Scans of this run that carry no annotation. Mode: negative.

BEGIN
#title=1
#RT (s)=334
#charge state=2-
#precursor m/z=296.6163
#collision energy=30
#mz Height
96.9598 3
134.8944 2
253.1341 1
296.6160 100
496.2722 3
497.2782 1
END

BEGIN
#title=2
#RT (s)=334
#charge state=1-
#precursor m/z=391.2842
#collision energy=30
#mz Height
391.1499 1
391.2836 100
391.4190 1
END

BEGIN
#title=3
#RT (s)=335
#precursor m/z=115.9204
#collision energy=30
#mz Height
99.9256 5
115.9204 100
END

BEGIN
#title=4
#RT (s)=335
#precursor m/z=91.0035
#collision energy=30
#mz Height
44.9981 100
END

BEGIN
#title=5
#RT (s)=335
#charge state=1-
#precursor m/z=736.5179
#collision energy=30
#mz Height
198.8640 1
736.5151 100
END

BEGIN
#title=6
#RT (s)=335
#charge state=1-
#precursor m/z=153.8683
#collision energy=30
#mz Height
153.8683 100
END

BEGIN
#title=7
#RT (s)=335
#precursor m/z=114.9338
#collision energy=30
#mz Height
97.9313 2
99.9257 4
114.9338 100
END

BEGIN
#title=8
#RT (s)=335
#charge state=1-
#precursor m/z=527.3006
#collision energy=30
#mz Height
80.9654 1
96.9597 1
116.9289 1
137.0247 2
152.9947 1
155.0003 1
447.2358 1
459.2739 1
483.2772 6
499.2771 1
509.2900 5
510.2977 1
527.3009 100
END

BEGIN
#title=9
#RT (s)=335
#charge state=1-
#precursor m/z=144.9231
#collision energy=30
#mz Height
100.9333 100
END

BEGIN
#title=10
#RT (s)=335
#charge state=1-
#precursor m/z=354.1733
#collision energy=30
#mz Height
79.9574 4
124.0071 66
354.1733 100
END

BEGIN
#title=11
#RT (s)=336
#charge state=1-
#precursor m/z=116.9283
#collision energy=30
#mz Height
99.9256 1
116.9283 100
END

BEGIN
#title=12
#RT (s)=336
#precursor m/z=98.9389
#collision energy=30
#mz Height
55.0188 1
98.9389 100
END

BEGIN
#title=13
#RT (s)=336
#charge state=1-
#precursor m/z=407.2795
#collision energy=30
#mz Height
407.2788 100
407.4172 1
END

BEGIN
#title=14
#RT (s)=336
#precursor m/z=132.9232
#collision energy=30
#mz Height
100.9334 23
115.9204 100
132.9231 44
END

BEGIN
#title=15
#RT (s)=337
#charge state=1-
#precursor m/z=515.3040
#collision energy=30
#mz Height
469.2938 1
515.3021 100
END

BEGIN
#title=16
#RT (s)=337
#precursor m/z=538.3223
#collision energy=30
#mz Height
147.0447 6
164.0713 100
372.2899 7
390.3003 26
END

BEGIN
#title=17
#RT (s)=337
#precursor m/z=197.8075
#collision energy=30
#mz Height
160.8418 25
162.8388 63
197.8075 100
END

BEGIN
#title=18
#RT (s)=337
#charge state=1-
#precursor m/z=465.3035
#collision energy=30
#mz Height
96.9599 7
465.3027 100
END

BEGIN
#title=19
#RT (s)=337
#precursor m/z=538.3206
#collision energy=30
#mz Height
147.0448 7
152.9958 19
164.0714 100
372.2881 6
390.3002 27
451.2831 8
END

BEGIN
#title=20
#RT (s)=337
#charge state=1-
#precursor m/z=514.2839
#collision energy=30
#mz Height
96.9600 1
100.9334 1
514.2838 100
END

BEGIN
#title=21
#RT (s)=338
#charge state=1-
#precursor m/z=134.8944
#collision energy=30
#mz Height
134.8660 2
134.8943 100
134.9155 1
134.9213 1
END

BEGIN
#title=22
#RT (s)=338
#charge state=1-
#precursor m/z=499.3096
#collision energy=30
#mz Height
100.9334 1
116.9284 1
149.9873 1
160.8428 1
162.8385 1
164.8954 1
223.9311 1
431.3152 2
482.1323 1
499.3070 100
END

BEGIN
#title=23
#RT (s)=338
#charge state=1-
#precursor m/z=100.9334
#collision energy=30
#mz Height
99.9256 1
100.9333 100
END

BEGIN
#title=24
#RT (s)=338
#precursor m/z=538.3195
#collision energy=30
#mz Height
78.9592 11
116.9287 7
147.0454 8
152.9954 81
164.0712 100
253.2178 6
372.2920 9
390.3013 27
431.2215 8
437.2723 6
447.2088 13
451.2835 31
492.2173 5
493.2112 9
END

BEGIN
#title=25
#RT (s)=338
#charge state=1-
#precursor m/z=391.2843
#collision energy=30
#mz Height
391.1506 1
391.2834 100
391.4193 1
END

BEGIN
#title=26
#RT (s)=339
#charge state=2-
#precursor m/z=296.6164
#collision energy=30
#mz Height
96.9599 4
134.8944 4
135.8948 1
296.6160 100
496.2724 4
497.2755 1
END

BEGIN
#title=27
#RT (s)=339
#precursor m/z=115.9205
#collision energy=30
#mz Height
99.9257 4
115.9204 100
END

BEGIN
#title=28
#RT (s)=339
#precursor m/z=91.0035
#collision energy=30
#mz Height
44.9981 100
END

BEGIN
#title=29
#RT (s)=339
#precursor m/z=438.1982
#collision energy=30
#mz Height
152.9955 10
312.2359 11
358.2405 4
391.2842 100
392.2876 83
438.1968 6
END

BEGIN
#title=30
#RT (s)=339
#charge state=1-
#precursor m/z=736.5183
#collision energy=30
#mz Height
81.8371 4
700.2283 1
736.5168 100
END

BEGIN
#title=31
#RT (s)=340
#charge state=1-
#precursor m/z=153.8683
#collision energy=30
#mz Height
153.8683 100
153.9008 1
END

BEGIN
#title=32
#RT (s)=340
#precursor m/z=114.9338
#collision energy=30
#mz Height
41.9984 1
97.9314 2
99.9255 4
114.9339 100
END

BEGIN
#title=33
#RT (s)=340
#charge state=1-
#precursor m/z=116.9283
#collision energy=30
#mz Height
99.9256 1
116.9283 100
END

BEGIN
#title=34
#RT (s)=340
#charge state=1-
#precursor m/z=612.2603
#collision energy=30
#mz Height
116.9283 100
END

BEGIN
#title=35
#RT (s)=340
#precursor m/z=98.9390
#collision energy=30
#mz Height
55.0187 1
98.9390 100
END

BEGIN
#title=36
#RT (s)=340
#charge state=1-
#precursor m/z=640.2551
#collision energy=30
#mz Height
100.9334 100
144.9231 58
536.2423 8
END

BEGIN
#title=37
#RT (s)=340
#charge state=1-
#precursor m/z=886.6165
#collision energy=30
#mz Height
255.2323 25
391.2837 100
392.2875 6
480.3082 38
END

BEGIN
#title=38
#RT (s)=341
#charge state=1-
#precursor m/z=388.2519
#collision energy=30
#mz Height
124.0072 4
388.2523 100
END

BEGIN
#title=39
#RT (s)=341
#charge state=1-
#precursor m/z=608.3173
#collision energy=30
#mz Height
112.9854 100
152.9956 5
END

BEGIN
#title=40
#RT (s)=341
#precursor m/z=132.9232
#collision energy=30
#mz Height
100.9334 23
115.9205 100
132.9231 41
END

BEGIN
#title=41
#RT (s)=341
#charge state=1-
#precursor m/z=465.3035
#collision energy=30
#mz Height
96.9599 8
465.3029 100
END

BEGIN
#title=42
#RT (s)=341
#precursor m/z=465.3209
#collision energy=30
#mz Height
96.9599 100
END

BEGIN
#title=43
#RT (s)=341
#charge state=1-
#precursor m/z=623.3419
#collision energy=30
#mz Height
113.0243 10
128.0099 100
447.3479 6
END

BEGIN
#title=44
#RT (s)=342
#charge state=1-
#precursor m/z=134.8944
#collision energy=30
#mz Height
134.8673 3
134.8943 100
134.9216 1
END

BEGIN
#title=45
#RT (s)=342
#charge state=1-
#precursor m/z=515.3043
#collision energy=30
#mz Height
57.2570 4
515.3025 100
END

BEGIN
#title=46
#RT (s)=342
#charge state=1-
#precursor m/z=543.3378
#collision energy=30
#mz Height
152.9957 22
224.0688 11
225.0717 5
226.0728 7
255.2324 61
256.2358 100
257.2386 67
258.2414 28
457.2298 5
481.3133 11
482.3130 25
483.3162 41
END

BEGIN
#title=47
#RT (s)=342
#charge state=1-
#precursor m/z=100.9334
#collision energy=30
#mz Height
99.9254 1
100.9334 100
END

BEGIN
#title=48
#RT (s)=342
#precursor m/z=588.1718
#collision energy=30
#mz Height
99.9257 69
100.9335 13
116.9108 10
116.9282 24
132.9054 100
168.9429 10
183.9710 8
184.9774 12
197.9500 10
198.9401 14
199.9472 8
210.9575 47
211.9652 15
227.9416 13
228.9693 7
242.9299 9
336.2199 11
341.9743 7
350.2362 7
425.1404 7
426.1473 14
552.2251 12
END

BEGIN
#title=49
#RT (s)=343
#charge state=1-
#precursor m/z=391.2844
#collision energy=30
#mz Height
355.2592 1
391.2835 100
END

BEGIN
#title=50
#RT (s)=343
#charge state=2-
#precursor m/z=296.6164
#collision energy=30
#mz Height
96.9599 4
278.2204 1
296.6162 100
496.2731 3
497.2744 1
END

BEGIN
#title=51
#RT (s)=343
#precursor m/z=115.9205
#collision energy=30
#mz Height
99.9257 4
115.9204 100
END

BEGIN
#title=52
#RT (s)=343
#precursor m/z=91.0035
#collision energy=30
#mz Height
44.9981 100
END

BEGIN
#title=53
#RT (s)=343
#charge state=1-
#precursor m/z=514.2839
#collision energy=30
#mz Height
100.9335 1
353.7668 1
514.2839 100
END

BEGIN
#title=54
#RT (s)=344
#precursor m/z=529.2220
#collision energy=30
#mz Height
100.9335 22
116.9283 100
180.9711 7
222.9819 8
225.9458 5
255.2325 24
389.1883 5
407.1984 22
431.1996 13
445.1801 11
449.2101 23
480.3092 10
483.1785 5
END

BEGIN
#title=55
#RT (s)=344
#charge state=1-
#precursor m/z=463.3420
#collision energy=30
#mz Height
96.9600 8
152.9951 1
327.2323 1
405.2299 4
427.2824 1
463.3469 100
END

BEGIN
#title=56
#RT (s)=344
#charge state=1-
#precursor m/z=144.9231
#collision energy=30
#mz Height
100.9334 100
END

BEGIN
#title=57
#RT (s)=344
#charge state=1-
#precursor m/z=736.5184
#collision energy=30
#mz Height
100.9332 1
116.9282 4
256.9387 1
671.2872 1
689.3016 1
736.5167 100
END

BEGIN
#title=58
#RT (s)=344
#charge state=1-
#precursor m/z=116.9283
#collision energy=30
#mz Height
73.0295 1
99.9256 2
116.9282 100
END

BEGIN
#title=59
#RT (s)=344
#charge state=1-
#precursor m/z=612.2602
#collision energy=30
#mz Height
116.9282 100
END

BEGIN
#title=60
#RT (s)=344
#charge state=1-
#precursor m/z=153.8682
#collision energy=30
#mz Height
153.8683 100
END

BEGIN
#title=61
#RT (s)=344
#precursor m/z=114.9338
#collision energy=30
#mz Height
41.9984 1
97.9314 1
99.9254 3
114.9338 100
END

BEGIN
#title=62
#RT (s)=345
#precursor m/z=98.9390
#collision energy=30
#mz Height
55.0189 1
98.9389 100
END

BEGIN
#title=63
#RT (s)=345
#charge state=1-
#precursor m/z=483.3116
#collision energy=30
#mz Height
100.9336 2
152.9962 2
227.0356 1
255.2323 13
256.2359 1
256.9864 2
285.1988 1
344.3079 1
483.3111 100
END

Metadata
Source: Mus musculus
MS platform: Thermo Orbitrap Exploris 120
Treatment: saline control (gavage)
Dose: 0 mg/kg
Material: ileal contents
Time: 8 weeks
Extract: 80% methanol-water
Strain: C57BL/6J
Dataset: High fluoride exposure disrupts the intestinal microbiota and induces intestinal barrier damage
